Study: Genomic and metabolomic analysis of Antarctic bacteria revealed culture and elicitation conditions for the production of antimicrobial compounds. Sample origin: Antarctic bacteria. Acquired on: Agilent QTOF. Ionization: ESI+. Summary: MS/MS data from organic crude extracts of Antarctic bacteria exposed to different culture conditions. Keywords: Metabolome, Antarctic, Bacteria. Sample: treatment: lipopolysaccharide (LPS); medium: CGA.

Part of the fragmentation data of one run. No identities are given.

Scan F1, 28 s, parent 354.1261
strong (>30%): 54.9836 81.0517 95.0796 96.0786
medium (5-30%): 56.9412 99.0010 116.9616 127.8622 128.8956 130.9969 140.0669 150.9371 154.9000 155.8682 189.9524 192.8883

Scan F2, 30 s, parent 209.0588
strong (>30%): 60.9856
medium (5-30%): 51.9395 55.9337 56.9628 59.0048 78.0296 88.9900 108.0120 126.8975

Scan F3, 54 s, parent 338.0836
strong (>30%): 80.0492 81.0332 107.0032 118.9754 123.0018 135.0017 164.0278
medium (5-30%): 55.9336 80.9395 86.0221 98.0161 124.0084 134.9486 137.0217 138.0113 158.9890 159.9889 162.9982 190.9056

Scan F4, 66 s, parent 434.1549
strong (>30%): 60.0543 81.0475 137.0481
medium (5-30%): 53.0472 58.0754 75.1027 86.0747 107.0318 109.0475 123.0644 138.0503 150.0820
weak (<5%): 70.0413 110.0509 115.1048 178.0778

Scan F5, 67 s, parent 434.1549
strong (>30%): 60.0383 137.0082
medium (5-30%): 53.0325 55.0114 58.0616 70.0226 81.0240 86.0499 107.0002 109.0173 123.0304 138.0117 150.0349 151.0390 178.0272
weak (<5%): 99.0811

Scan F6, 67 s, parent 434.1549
strong (>30%): 81.0239 137.0065
medium (5-30%): 53.0314 55.0113 58.0585 60.0372 86.0499 107.0010 109.0166 123.0298 127.0686 138.0096 145.0787 150.0335
weak (<5%): 70.0197 85.0626 93.0191

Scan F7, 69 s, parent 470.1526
strong (>30%): 56.0470 97.0707 113.0682 120.0797 137.0170 154.0385
medium (5-30%): 97.0957 154.0961 158.9889 281.0389

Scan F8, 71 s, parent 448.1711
strong (>30%): 137.0061
medium (5-30%): 53.0312 56.0428 58.0584 81.0227 84.0334 86.0476 109.0154 138.0084
weak (<5%): 55.0095 74.0519 106.9990

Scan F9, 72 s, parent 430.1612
strong (>30%): 81.0248 137.0081
medium (5-30%): 53.0318 55.0114 56.0426 58.0583 84.0361 107.0013 109.0162 138.0109

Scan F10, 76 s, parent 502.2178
strong (>30%): 72.0718 107.0350 121.0137 137.0034
medium (5-30%): 55.0477 56.0423 69.0244 70.0563 72.0366 77.0276 81.0215 96.0315 98.0480 98.0813 109.0140 114.0768 115.0764 122.0186 133.0377 134.0427 145.0464 146.0416 148.0566 159.0445 162.0723 172.0535 174.0680 190.0655

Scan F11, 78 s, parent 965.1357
strong (>30%): 325.9477 347.0536 348.0603 383.0054 483.0669
medium (5-30%): 264.0131 274.1143 289.9930 291.0053 292.0028 304.0308 326.9489 331.0341 332.0312 349.0579 364.9898 381.9978 384.0060 407.9976 426.0089 427.0119 465.0548 484.0731 493.9682 519.9791 536.9835 537.9970 538.9993

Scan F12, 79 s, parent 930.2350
strong (>30%): 325.9492 347.0534 348.0567 383.0073
medium (5-30%): 246.9895 264.0144 290.0009 291.0038 292.0083 304.0331 326.9540 327.9470 331.0313 332.0349 333.0342 364.9988 384.0099 426.0128 427.0117 465.0594 483.0639 484.0716
weak (<5%): 330.0503 349.0641 439.0368 450.0347

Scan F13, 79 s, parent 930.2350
strong (>30%): 325.9500 347.0554 383.0096
medium (5-30%): 246.9884 290.0008 291.0029 304.0407 326.9513 331.0332 332.0318 333.0319 348.0585 349.0611 364.9937 384.0116 426.0115 465.0565 483.0686 484.0671
weak (<5%): 287.0042 289.0104 292.0036 292.0467 330.0230 427.0121

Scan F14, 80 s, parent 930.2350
strong (>30%): 325.9478 347.0545 383.0072
medium (5-30%): 218.9913 246.9906 289.9989 291.0059 292.0049 304.0366 326.9518 331.0353 332.0324 333.0312 348.0627 426.0079 465.0578 483.0674
weak (<5%): 264.0158 287.0092 327.9507 349.0620 364.9933 384.0110 427.0088 439.0397 450.0389 466.0596 484.0722

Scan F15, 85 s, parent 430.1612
strong (>30%): 137.0070
medium (5-30%): 53.0325 55.0102 56.0423 57.0279 58.0587 81.0236 107.0008 109.0149
weak (<5%): 59.0417 70.0556 75.0813 82.0266

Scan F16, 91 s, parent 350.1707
strong (>30%): 53.0210 54.9990 55.0354 72.0564 81.0069 108.9915 136.9775
medium (5-30%): 55.9980 56.0316 57.0149 58.0463 60.0253 70.0399 72.0181 78.9914 82.0069 84.0157 106.9776
weak (<5%): 90.9870 131.0073

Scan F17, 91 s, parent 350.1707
strong (>30%): 54.9997 55.0363 56.0324 72.0585 81.0072 136.9777
medium (5-30%): 53.0211 55.9957 57.0178 58.0461 60.0234 82.0092 84.0160 84.0550 98.0648 106.9765 108.9917 109.9911 118.0248
weak (<5%): 72.0176 78.9884 137.9803

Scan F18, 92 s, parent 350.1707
strong (>30%): 53.0213 55.0005 56.0317 58.0457 81.0076 136.9781
medium (5-30%): 54.0271 55.0374 57.0131 60.0237 72.0215 72.0567 82.0115 84.0182 95.0413 98.0639 106.9769 108.9939 114.0490
weak (<5%): 70.0141 107.9776 135.9932 156.0241

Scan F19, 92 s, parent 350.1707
strong (>30%): 55.0007 56.0328 72.0581 81.0080 106.9789 136.9792
medium (5-30%): 53.0221 55.0376 57.0150 58.0488 59.0296 72.0188 80.0220 84.9994 91.0212 108.9942 109.9967
weak (<5%): 82.0075 93.9974 114.0567 117.0195 137.9843

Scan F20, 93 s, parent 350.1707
strong (>30%): 53.0197 55.0351 56.0302 81.0064
medium (5-30%): 51.0031 54.9986 55.9964 57.0136 58.0466 60.0262 72.0206 72.0572 78.9907 83.0320 98.0627 106.9766 108.9940 109.9943 136.9793
weak (<5%): 98.0233 115.0567 138.0388

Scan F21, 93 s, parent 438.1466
strong (>30%): 56.0316 106.9787 136.9797 161.9828 162.9660
medium (5-30%): 55.9942 56.0105 57.0155 58.0463 84.0558 93.0016 106.9939 108.9908 110.0407 111.0361 127.0128 134.9820 135.9944 146.9770 171.0048 187.9551 195.9919 198.9917 217.9995 223.9763 224.9619 226.9871 254.9604

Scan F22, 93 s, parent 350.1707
strong (>30%): 55.0368 81.0074
medium (5-30%): 53.0212 55.0003 55.9916 56.0315 57.0149 58.0477 72.0201 72.0569 74.0349 84.0553 84.9979 98.0627 106.9779 108.9904 109.9956 136.9804
weak (<5%): 58.0193 73.0514 84.0157 91.0224

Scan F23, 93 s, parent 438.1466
strong (>30%): 56.0331 161.9840 162.9681
medium (5-30%): 55.9943 57.0150 58.0451 81.0083 83.0140 84.0164 84.0533 106.9776 108.9934 111.0369 117.9904 127.0149 134.9809 135.9937 136.9814 146.9759 148.0085 163.9688 171.0076 191.9853 198.9919 217.9912 224.9627 226.9913 254.9605

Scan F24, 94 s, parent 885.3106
strong (>30%): 438.0123
medium (5-30%): 56.0324 58.0457 84.0171 136.9810 141.0580 162.9647 176.0121 194.0214 217.9949 219.0251 244.9960 254.9688 259.0082 280.9363 285.0149 302.0340 303.0200 382.9804 420.0064 437.0156 439.0131
weak (<5%): 140.0738 202.0078 304.0261

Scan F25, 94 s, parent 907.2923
strong (>30%): 342.0161 459.9854
medium (5-30%): 141.0628 180.0534 194.0230 198.0577 215.0098 316.0283 317.0301 343.0135 460.9872 477.9886 478.9896
weak (<5%): 136.9787 324.0082 402.9405 441.9745

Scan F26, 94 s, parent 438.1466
strong (>30%): 55.9948 56.0325 106.9791 111.0375 136.9778 161.9841 162.9674 171.0063 198.9915
medium (5-30%): 53.0199 58.0472 81.0056 87.9929 106.9937 108.9944 109.9939 134.9832 135.9996 137.9846 146.9797 163.9721 199.9911 201.0221 217.9884 217.9994 224.9616 224.9796 256.0403

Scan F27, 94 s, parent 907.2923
strong (>30%): 342.0152 459.9856
medium (5-30%): 136.9792 180.0529 198.0580 215.0112 316.0280 320.9193 334.0277 343.0200 441.9858 458.9893 460.9943 477.9914 478.9929 479.9875
weak (<5%): 158.9536 259.0007 303.0080

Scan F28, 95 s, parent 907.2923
strong (>30%): 342.0092 459.9782
medium (5-30%): 113.0698 141.0576 158.0729 180.0529 198.0573 199.0581 215.0074 298.0024 316.0237 317.0264 320.9200 343.0087 441.9696 460.9892 477.9814 478.9867 535.8127
weak (<5%): 58.0437 136.9828 213.9772 284.9997 376.9679 385.9140 394.9587 402.9426 477.0017

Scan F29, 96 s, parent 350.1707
strong (>30%): 53.0205 54.9992 55.0362 58.0462 60.0251 72.0574 81.0075 108.9937
medium (5-30%): 56.0019 56.0313 57.0124 61.0329 65.0180 70.0398 72.0223 77.0133 82.0120 84.0129 84.0218 84.0607 96.0141 98.0626 106.9795 114.0526 117.9896 131.9978 135.9914 136.9798

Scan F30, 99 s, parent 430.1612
strong (>30%): 136.9812
medium (5-30%): 53.0217 55.0003 56.0321 58.0471 75.0685 81.0087 106.9783 108.9965 137.9844
weak (<5%): 57.0157

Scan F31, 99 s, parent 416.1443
strong (>30%): 81.0071 108.9916 123.0040 136.9786 150.0065
medium (5-30%): 53.0220 55.0001 58.0449 61.0268 68.0269 71.0376 82.0124 94.0092 104.9954 106.9780 115.0502 135.9936 137.9801 147.9945 164.0000 177.9931
weak (<5%): 59.0309 105.0168 189.0013 190.9044 193.9969

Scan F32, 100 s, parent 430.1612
strong (>30%): 81.0074 136.9794
medium (5-30%): 56.0317 58.0458 84.0164 106.9780 108.9935 137.9817

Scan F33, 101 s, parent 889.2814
strong (>30%): 316.1223 460.1231 617.2422
medium (5-30%): 215.0744 216.0183 272.0925 280.0278 317.1199 324.1053 342.1220 386.0460 403.0700 403.1029 418.0882 442.1215 459.1367 461.1258 462.1246 473.1118 618.2395
weak (<5%): 260.0851 298.1085 302.0199 305.1257 357.0421 364.0815 416.1004 443.1185

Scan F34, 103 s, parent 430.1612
strong (>30%): 81.0074 136.9798
medium (5-30%): 53.0222 55.0007 56.0332 57.0144 58.0465 86.0328 105.0351 106.9787 108.9934 145.0543
weak (<5%): 131.0427

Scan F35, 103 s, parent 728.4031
strong (>30%): 296.0472 327.0833 337.0655 396.0802 414.0849 501.0888 502.0902
medium (5-30%): 52.9804 58.0452 61.0274 166.0248 177.0350 260.0949 281.0624 284.0204 309.0754 322.0766 352.0741 370.0722 376.0450 384.0821 406.0618 421.1061 424.0638 441.0915 454.0944 466.1046 541.1073

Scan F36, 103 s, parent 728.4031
strong (>30%): 120.0762 134.0546 197.0496 268.1198 296.1187 309.1751 314.1188 322.0904 327.1815 340.1889 352.1748 355.1755 378.2027 381.1878 384.1973 396.1992 397.2009 398.1850 414.2162 424.1933 483.2411 652.3139
medium (5-30%): 151.0434 151.0772 279.1272 310.1646 324.1115 337.1659

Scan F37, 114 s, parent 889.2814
strong (>30%): 316.0540 460.0245
medium (5-30%): 215.0258 272.0379 317.0503 324.0364 402.9720 442.0137 452.0329 459.0244 461.0218 461.0439 617.1030 618.1127
weak (<5%): 318.0435 342.0345

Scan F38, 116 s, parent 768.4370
strong (>30%): 282.1277 313.1746 400.2009 406.2350 432.2557 439.2072 450.2511 487.2353 497.2563
medium (5-30%): 121.0359 363.2384 367.1782 370.1916 371.1968 382.1907 388.2209 409.2255 434.2146 452.1911 452.2393 457.2188 469.2241 470.2264 488.2420 505.2947 521.2827 646.3730 725.3917

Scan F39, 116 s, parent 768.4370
strong (>30%): 313.1702 368.1813 370.1909 400.2043 406.2425 439.2219 450.2530 452.2295 457.2271 496.2530
medium (5-30%): 121.0358 122.0304 284.1231 347.1993 382.1926 402.2358 422.2279 423.2230 427.2057 432.2502 433.2330 451.2700 452.2633 469.2125 469.2315 478.2393 487.2304 706.4039

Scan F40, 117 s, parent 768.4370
strong (>30%): 94.0607 202.1506 284.1261 313.1703 400.2054 406.2290 439.2180 450.2478 457.2230 487.2402 646.3735 695.3899
medium (5-30%): 121.0374 264.1945 299.1718 301.1845 345.7515 367.1746 370.1894 376.2037 383.1826 401.2102 411.1886 452.2428 453.2367 531.3099 616.3801 694.4014

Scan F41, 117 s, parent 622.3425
strong (>30%): 102.0519 128.0304 181.0575 211.0670 225.0419 250.1373 319.1597 337.1680 424.2086
medium (5-30%): 72.0808 83.0878 92.0440 138.0753 147.0560 151.0478 152.0479 215.0575 223.0306 241.0411 249.1626 301.1488 313.1087 326.1602 340.1611 357.1860 377.1738 378.1879 447.2417

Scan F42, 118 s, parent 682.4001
strong (>30%): 82.0239 128.0318 215.0583 338.2079 365.1986 383.2116 396.2034 426.2241 440.2356 452.2324 470.2457
medium (5-30%): 147.0547 151.0386 185.0430 208.1488 227.0933 233.1604 234.1400 278.1681 293.1783 321.1807 340.1976 366.2059 372.2120 378.1921 397.2373 424.2375 471.2670

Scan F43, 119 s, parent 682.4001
strong (>30%): 60.0424 121.0351 128.0292 182.0359 267.0941 321.1769 337.2105 338.1950 365.2023 366.1996 383.2130 390.2245 396.2169 424.2402 470.2410
medium (5-30%): 110.0230 149.0383 163.0824 164.0913 197.0515 227.1030 309.1772 339.1839 339.1980 395.2025 408.2415 425.2444 452.2390

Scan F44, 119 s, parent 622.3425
strong (>30%): 71.0632 82.0231 98.0923 110.0160 128.0277 128.0380 165.0661 209.0365 215.0556 227.0704 227.0985 232.0986 257.1213 279.1524 293.1446 310.1339 314.1264 319.1605 328.1703 337.1680 338.1776 362.1987 378.1921 451.2434 475.9587
medium (5-30%): 223.0684 237.1595 318.1707

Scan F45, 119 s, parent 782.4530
strong (>30%): 203.0961 327.1847 414.2123 450.2531 483.2388 496.2605 501.2529 660.3777
medium (5-30%): 135.0535 154.0450 310.1611 335.1231 353.1600 365.2022 384.1998 391.2142 396.2081 406.2264 408.1999 415.2184 432.2351 448.2313 466.2318 471.2463 483.2849 484.2408 503.2655 738.4180

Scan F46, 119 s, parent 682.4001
strong (>30%): 60.0427 72.0802 73.0265 121.0352 128.0284 133.0333 139.0521 197.0515 228.1887 241.0848 244.2043 264.1880 278.1776 321.1742 322.2140 335.1906 339.1907 365.1838 366.2073 383.2161 389.2499 396.2074 406.2254 408.2299 422.2145 426.2203 470.2502 471.2627

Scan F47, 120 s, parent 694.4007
strong (>30%): 128.0163 215.0380 227.0747 391.1744 409.1815 410.1828 478.1982 496.1988 497.1990
medium (5-30%): 123.0389 192.0477 208.0731 234.0410 286.0739 296.0895 322.1664 334.1637 363.1852 365.1642 366.1639 381.1736 404.2060 406.1945 434.1874 451.1998 452.1899 466.1974 478.2284

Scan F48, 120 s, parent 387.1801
strong (>30%): 77.0296 79.0451 105.0583
medium (5-30%): 51.0168 74.0517 91.0438 103.0412 106.0609
weak (<5%): 78.0334 93.0582 104.0452

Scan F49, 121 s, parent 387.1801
strong (>30%): 77.0297 79.0454 105.0583
medium (5-30%): 91.0427 103.0422 104.0472 106.0622
weak (<5%): 69.0243 78.0309 93.0588

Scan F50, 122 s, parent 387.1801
strong (>30%): 77.0294 79.0457 105.0586
medium (5-30%): 80.0495 91.0428 103.0415 106.0597
weak (<5%): 51.0168 78.0329

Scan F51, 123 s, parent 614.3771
strong (>30%): 57.0635 60.0382 72.0730 74.0516 86.0870
medium (5-30%): 55.0473 56.0430 58.0642 69.0604 73.0735 84.0345 125.0575 127.0968 143.0663 147.0598 182.1326 183.1360 210.1232
weak (<5%): 67.0486 102.0415 129.0538 269.1581
